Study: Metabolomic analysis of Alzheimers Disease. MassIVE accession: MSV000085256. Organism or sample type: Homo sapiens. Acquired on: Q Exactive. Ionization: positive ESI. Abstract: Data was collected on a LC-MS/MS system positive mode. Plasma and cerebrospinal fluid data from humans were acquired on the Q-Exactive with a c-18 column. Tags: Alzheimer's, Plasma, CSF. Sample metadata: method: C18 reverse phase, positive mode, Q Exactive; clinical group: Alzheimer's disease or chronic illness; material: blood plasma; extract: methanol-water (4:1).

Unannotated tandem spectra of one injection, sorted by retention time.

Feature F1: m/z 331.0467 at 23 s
- s [>25%]: 331.049,305.066,287.055,269.045,243.066,225.055,199.076,56.966
- m [5-25%]: 261.076,251.034,231.065,217.086,201.055,181.065,172.028,164.023,142.018,125.108

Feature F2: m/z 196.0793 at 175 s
- s [>25%]: 196.079,131.975,113.964
- m [5-25%]: 149.084,131.049,90.948,72.938
- w [<5%]: 179.053,154.990,149.985,132.057,108.959,103.055

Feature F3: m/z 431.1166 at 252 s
- s [>25%]: 385.084,293.128,275.117
- m [5-25%]: 367.074,323.084,305.074,272.960,257.106,254.948,228.969,210.959,192.948,162.992,146.997,144.981,100.992,56.966
- w [<5%]: 341.095

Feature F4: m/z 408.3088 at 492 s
- s [>25%]: 250.178,94.027,81.019
- m [5-25%]: 266.172,248.164,236.161,221.176,206.152,192.136,178.121,164.105,150.089,136.074,108.043
- w [<5%]: 408.315,267.177,122.058,113.009

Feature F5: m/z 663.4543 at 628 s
- s [>25%]: 551.328,495.267,439.204,383.141,327.078
- m [5-25%]: 607.392,57.071

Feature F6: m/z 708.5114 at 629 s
- s [>25%]: 607.392,551.329,495.266,439.204,383.141
- m [5-25%]: 663.456,497.273,327.078,57.071
- w [<5%]: 609.398,553.335,496.270

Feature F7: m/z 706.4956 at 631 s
- s [>25%]: 607.392,551.329,495.266,439.204,383.141
- m [5-25%]: 663.455,327.078,57.071

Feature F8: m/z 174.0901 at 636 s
- s [>25%]: 174.090,133.064
- m [5-25%]: 114.039,92.038,58.087

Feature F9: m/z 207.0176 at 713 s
- s [>25%]: 133.975,115.964
- m [5-25%]: 184.002,165.991,156.991,116.972

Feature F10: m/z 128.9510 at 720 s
- s [>25%]: 122.020,118.968,86.007,85.008,59.931
- m [5-25%]: 111.969,95.012,94.013,87.957,77.002,69.934
- w [<5%]: 123.966,120.966,104.009,97.016,97.008,95.032,70.943
